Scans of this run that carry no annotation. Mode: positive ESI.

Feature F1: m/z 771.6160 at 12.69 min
489.2100:8223
490.2577:2394
513.1697:4741
514.2111:2036
515.1904:10000
516.2086:2406
517.2456:2507
597.4766:3376
598.3805:1278
599.3800:5254
600.3046:1337
752.4430:1738
753.4904:1971
755.5993:1449

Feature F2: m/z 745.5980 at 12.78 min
312.9780:1516
463.1398:2374
465.1998:3296
489.2232:7402
490.2090:3418
565.5744:1451
566.2462:8672
566.7549:3118
567.2272:7002
573.3763:3557
725.5859:1705
726.3704:1741
727.4219:10000
728.3890:4900

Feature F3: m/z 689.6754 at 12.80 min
391.0526:765
409.0481:10000
409.9880:2356
443.0453:558
445.0244:555
461.0915:938
549.3024:2634
549.4453:767
550.2990:601
579.1656:2302
580.0722:1318
610.6493:795
611.1779:3271
672.4122:1030

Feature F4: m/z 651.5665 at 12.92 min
331.1614:724
333.0661:460
351.1314:1881
352.1179:575
359.0455:726
359.2594:950
369.1598:1002
377.1381:10000
378.1153:1863
395.0749:1647
396.1647:551
569.0706:693
633.3859:4036
634.3577:1115

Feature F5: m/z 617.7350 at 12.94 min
319.0640:5999
320.1096:9494
336.9272:10000
361.0544:5014
372.1780:4178
373.2094:5737
417.4280:4431
418.9591:4418
532.0846:5087
536.1651:4144
559.2405:7937
599.2345:6404
600.4291:8352
601.3133:5704

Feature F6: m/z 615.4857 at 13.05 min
299.0032:415
316.9826:1752
317.1411:612
318.0969:651
319.0386:910
320.0619:542
333.1019:840
335.0609:10000
336.0546:2021
337.0089:818
512.9908:538
595.3416:1891
596.3080:3159
597.3703:3684

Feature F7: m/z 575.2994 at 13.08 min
259.0228:1644
277.0567:8564
278.0680:1644
295.0110:6714
296.0760:1000
377.2404:945
391.2248:1107
403.2186:2715
457.1982:1007
461.2478:922
475.2114:3542
539.3818:2307
557.3666:10000
558.3499:3374

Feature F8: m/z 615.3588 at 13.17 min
317.0479:1909
318.0616:687
319.0483:1663
320.9374:353
332.9557:387
335.0290:10000
336.0767:1760
338.0844:382
443.3655:345
491.0542:674
595.3832:1906
596.3820:1492
597.3070:1383
598.4572:302

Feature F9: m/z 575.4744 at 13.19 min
277.0586:7251
278.0530:1110
295.0684:6558
296.0303:1064
389.1664:767
403.1506:1156
427.1305:867
461.1505:899
475.1772:1837
476.1562:804
521.3743:969
539.2644:2062
557.3234:10000
558.3326:2854

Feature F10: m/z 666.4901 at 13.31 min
271.1490:5747
283.1045:10000
308.9085:6602
356.9609:7886
409.1603:9780
524.4285:6567
525.1022:5723
532.7724:5103
584.1169:7441
585.4617:5898
599.3044:5591
609.4941:7749
647.2465:8643
648.5012:5889

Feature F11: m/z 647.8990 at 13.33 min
329.0786:3333
368.9329:3669
385.1172:1951
402.3356:1749
441.0642:10000
442.0662:2852
489.0872:1737
508.9910:2279
567.0054:3779
591.2992:8301
629.3602:2247
630.2682:2069
631.1484:2019
631.3762:1700

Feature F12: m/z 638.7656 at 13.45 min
283.1086:8687
284.0965:1135
311.1437:10000
312.0960:1216
312.2615:304
357.0012:1095
358.8190:416
619.3165:465

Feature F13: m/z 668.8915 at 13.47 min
270.9669:544
283.1533:10000
284.0844:1781
288.8715:623
311.1488:9790
312.1132:4041
358.1191:692
359.2431:511
464.0756:457
517.1472:660
585.0219:505
631.2545:729
633.3857:707
651.3992:596

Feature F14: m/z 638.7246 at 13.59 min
216.8610:2003
283.1089:3149
297.0528:1381
311.0803:2529
323.1469:1044
356.9822:10000
357.1539:2854
358.0154:3398
418.9288:1025
450.2721:1859
512.1161:1270
580.2407:1512
619.2922:1733
620.4568:3230

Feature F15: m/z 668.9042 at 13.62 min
283.0780:7148
286.8658:4329
303.0845:4302
311.2164:10000
349.0218:6055
418.9372:4365
469.0217:4031
473.1924:5361
491.1905:7056
513.2094:4128
525.2264:4253
553.2719:3809
585.3434:6704
601.3033:4124

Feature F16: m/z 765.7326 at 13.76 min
281.0721:1394
335.1111:1245
467.0483:10000
468.0947:3186
485.2406:850
505.2405:889
507.1190:6509
508.0617:1387
510.1259:852
593.3342:784
613.4218:848
708.3969:944
741.8657:991
749.4586:882

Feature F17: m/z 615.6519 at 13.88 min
194.9492:1976
316.9732:551
320.1852:428
332.9989:590
334.0883:735
335.0348:10000
336.0212:1202
336.9970:417
452.7729:367
557.2698:1705
557.4263:352
558.3186:1109
559.3499:473
597.4788:514

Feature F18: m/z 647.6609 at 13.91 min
263.0222:3263
293.0217:3287
334.8693:3772
368.9863:7469
418.9633:10000
469.1775:4235
477.3040:4901
485.1647:5599
489.1812:3586
503.1724:4843
513.2134:8178
548.1157:4156
603.2715:4041
629.1742:4030

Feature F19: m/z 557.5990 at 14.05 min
287.0850:1699
314.9902:3411
319.0834:842
323.0848:3948
334.9999:1676
416.2406:3057
430.9594:2368
474.7731:1954
476.8330:1736
483.0728:5820
522.1787:7637
539.3372:6274
540.3899:8965
549.1168:10000

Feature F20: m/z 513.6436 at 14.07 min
222.9868:2157
228.8967:10000
384.9992:7725
417.0755:550
426.0839:7554
430.7773:5981
430.9659:4319

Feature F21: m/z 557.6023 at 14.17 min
195.8660:2195
370.1151:1810
379.2978:641
444.9278:1517
485.0844:10000
538.3604:670

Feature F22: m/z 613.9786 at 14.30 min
333.0417:10000
334.0099:2781
335.0826:1676
356.9811:1523
358.0126:886
359.2095:775
401.1157:748
415.0116:956
428.9281:1138
501.3051:817
533.3031:659
578.4601:875
597.4030:2209
600.1793:778

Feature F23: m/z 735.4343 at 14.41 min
385.1210:2347
501.1930:8105
502.1852:2747
518.2773:582
519.1945:6426
520.1692:2224
635.2537:591
636.4023:587
652.7240:679
653.3056:10000
653.9565:1570
654.2862:5610
655.3399:1293
731.5269:894

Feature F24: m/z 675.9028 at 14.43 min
313.2045:745
349.9198:629
388.9460:9014
389.9771:1109
418.9504:4639
420.9001:703
541.2510:10000
542.2327:2600
543.1641:674
630.5141:787
632.3657:737
645.2842:1390
657.2985:4902
658.3513:1593

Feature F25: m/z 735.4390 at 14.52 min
311.9280:1144
397.0844:1015
501.2219:2490
502.1974:1746
518.0569:1016
534.0640:1114
651.1590:1134
653.2890:949
654.3156:10000
655.3810:1074
715.4045:1481
715.5534:880
717.4886:1104
718.3906:1846

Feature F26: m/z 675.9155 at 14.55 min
336.0104:8174
350.0255:10000
388.8032:3711
419.0305:2542
503.1562:2856
541.0882:3794
549.1552:2700
550.1892:3616
555.2700:4707
563.2575:8047
592.8661:2754
594.2035:7344
657.4045:2783
658.5264:3699

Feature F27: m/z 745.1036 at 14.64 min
607.3055:1564
608.3027:403
663.3759:10000
664.3732:6870
665.4450:959
675.3359:1869
676.3670:1047

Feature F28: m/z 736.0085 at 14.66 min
533.9818:372
653.3413:10000
654.3029:6138
655.2798:1442

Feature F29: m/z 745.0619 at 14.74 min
607.2616:1178
608.2890:423
609.2201:383
663.3430:10000
664.3420:3528
665.3857:623

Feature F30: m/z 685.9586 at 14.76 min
214.1469:9858
299.0529:4873
454.1157:4324
514.2715:4343
514.9088:3923
526.0532:10000
529.2715:4453
571.2108:5195
619.2443:6875
619.4760:5884
640.0233:6147
640.2852:6030
669.3796:7861
684.3970:4053

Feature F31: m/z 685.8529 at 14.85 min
213.8732:2593
312.9590:2341
350.0846:5630
374.9285:2720
404.8656:5454
511.2712:2515
513.0366:5259
529.1670:10000
583.3055:7100
603.1090:7114
604.2505:4971
619.3605:3032
640.4138:8936
641.4301:3474

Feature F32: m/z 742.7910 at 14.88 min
607.2820:1722
608.0582:318
608.3309:745
663.3390:10000
664.3163:4280

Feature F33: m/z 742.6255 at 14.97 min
443.1155:303
607.2388:840
608.3048:1047
662.3373:305
662.9876:421
663.3936:10000
664.3800:3677
665.2194:400

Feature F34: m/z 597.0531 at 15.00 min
218.9908:886
316.9806:10000
317.9166:637
319.1584:1776
330.9593:684
367.0222:1367
380.9284:1324
425.0843:906
426.2151:472
441.0529:668
481.1466:1992
497.3930:2339
510.2104:770
595.3940:9629

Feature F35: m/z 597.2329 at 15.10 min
195.0268:3130
282.0518:1074
317.0562:10000
365.9594:4275
367.2402:1201
382.8972:2118
400.0848:1471
442.3344:2810
476.3040:1506
497.1858:1816
515.1154:3521
549.3341:1995
557.7094:2354
595.3960:8882

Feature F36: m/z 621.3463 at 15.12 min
289.0842:2512
325.0798:1829
338.9002:3076
339.8967:1833
340.1537:1580
409.1156:2856
439.0768:3750
470.0532:3403
537.1784:1837
561.4281:4062
566.1158:2004
601.2719:2002
603.2308:3171
619.3970:10000

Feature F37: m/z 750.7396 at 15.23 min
320.0204:924
463.1448:1729
478.2412:909
496.1193:10000
496.3302:1172
497.1805:4041
524.1702:2206
559.5532:872
570.4053:6372
588.4347:4954
589.4497:1036
668.2747:4109
669.3217:1165
732.4467:3354

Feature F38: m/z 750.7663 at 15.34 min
320.0847:7197
457.0844:6284
496.1991:10000
497.1708:3892
561.4592:4033
562.0845:3386
570.3971:4932
588.4886:4333
601.1780:3228
631.3358:9302
668.0936:5098
668.2891:8232
670.1691:3799
732.5074:6699

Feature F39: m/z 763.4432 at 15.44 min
413.1090:3562
415.0630:809
529.2326:7158
530.1920:3379
530.9871:537
545.0717:530
547.2434:6572
548.1083:1737
548.2915:941
549.1876:515
680.9321:1624
681.3274:10000
682.3317:5479
683.1923:763

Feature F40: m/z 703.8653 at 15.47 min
284.9749:1051
291.1198:724
388.9836:3433
419.0746:3323
419.9550:2529
562.8656:851
563.3905:10000
564.3901:2817
569.2926:2244
577.4630:954
580.3655:905
658.1780:1124
685.4012:1334
686.4193:815

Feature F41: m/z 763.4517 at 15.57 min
512.1781:8467
530.3663:6499
548.1464:3176
603.1470:3083
643.3646:5210
645.3353:4294
650.3028:3333
656.6162:4441
661.9905:3865
677.6812:5332
682.3491:8242
683.1796:7676
696.3831:3215
761.5249:10000

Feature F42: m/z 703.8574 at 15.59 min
241.0873:589
353.0843:1027
421.0538:865
527.3033:641
530.2405:597
563.4688:10000
564.5117:3125
619.5009:520
620.4232:1193
621.3446:2421
623.1410:962
629.2406:568
644.4281:993
657.1472:551

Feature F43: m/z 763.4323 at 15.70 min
561.2208:467
681.4106:10000
682.3124:4158
683.3321:1083

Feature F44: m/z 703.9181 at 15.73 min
262.9320:951
263.9236:466
418.9734:5542
419.9157:922
525.1428:443
563.4619:1270
564.3679:474
569.2687:10000
570.2675:2571
571.2606:765
621.2301:1094
622.3539:500
623.3565:440
699.5107:1053

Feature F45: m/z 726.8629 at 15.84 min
413.2830:510
497.1662:370
543.2675:590
545.2505:538
547.1095:330
548.2024:374
561.1515:1060
646.3522:433
663.3737:1163
680.7717:489
681.3663:10000
681.8024:528
682.3495:5249
683.4460:1561

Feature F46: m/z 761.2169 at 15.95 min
318.1159:366
337.1475:336
424.0237:654
546.3967:414
561.2511:604
663.3931:377
678.2825:355
681.0864:2097
681.3699:10000
681.9389:1039
682.3549:2715
683.3721:1138
759.4850:511

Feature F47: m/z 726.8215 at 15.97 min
431.1780:724
471.0917:3284
472.2077:1024
554.1839:727
571.3346:796
585.3335:707
643.5989:1073
680.9663:666
681.3246:10000
682.2887:3286
682.4990:1321
683.1807:1241
684.3368:640
706.4907:1180

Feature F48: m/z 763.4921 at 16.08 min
210.8344:4729
336.0842:4006
412.8053:4309
446.0532:4912
451.0218:5410
556.2111:3386
595.2616:4617
621.2099:3147
622.3031:3318
634.2409:4307
683.4102:6060
684.4114:6279
744.0856:10000
761.7014:5928

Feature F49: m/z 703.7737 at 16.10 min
262.9887:1484
281.0876:1284
410.1468:1242
411.3344:1052
425.0219:1080
497.0845:1517
508.3347:1239
563.3785:10000
564.3691:6040
620.2731:2966
621.2545:4617
621.7206:1081
642.3657:1451
670.4282:1399

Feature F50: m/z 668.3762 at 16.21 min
530.2294:578
586.2926:6162
586.9149:420
587.3273:10000
588.3157:1541

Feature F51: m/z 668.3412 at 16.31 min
314.8655:1532
385.8969:2106
418.9603:2703
425.0843:2462
460.8976:2045
487.2411:1719
534.4595:1649
586.2549:4639
587.2982:10000
587.6362:2568
588.1943:3198
597.2100:1298
599.4023:2124
648.3031:2781

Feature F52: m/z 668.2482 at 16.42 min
257.0831:1527
393.0843:10000
418.9909:5439
430.0221:1792
462.8972:1880
554.3986:4028
586.3298:9624
587.5465:5283
588.3809:8130
625.4284:4263
648.9274:2401
649.3969:4648
650.5507:5117
651.3979:4783

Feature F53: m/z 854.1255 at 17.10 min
503.3662:734
551.5111:746
569.3995:753
570.2640:1720
571.3533:627
573.4080:3101
575.4451:2637
597.3759:10000
598.4360:4351
599.4960:629
625.5290:748
770.3798:681
772.2778:700
852.5645:1646

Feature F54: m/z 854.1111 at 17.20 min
353.2489:1343
515.1782:1510
570.4281:1512
573.3126:5312
575.4940:5625
581.2419:1724
597.3787:10000
598.4088:2639
599.5013:6440
719.2717:2083
772.2096:1567
773.2103:1602
811.4395:1553
835.5734:1505

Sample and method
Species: Fungi
Acquired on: amaZon X
Preparation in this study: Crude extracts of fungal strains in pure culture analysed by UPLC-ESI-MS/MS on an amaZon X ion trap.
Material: crude extract of pure fungal culture
Method: UPLC-ESI-MS/MS, amaZon X
Setting: root endosphere isolate
Data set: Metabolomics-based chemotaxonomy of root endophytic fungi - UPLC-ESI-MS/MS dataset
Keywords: Endophytes, Fungi
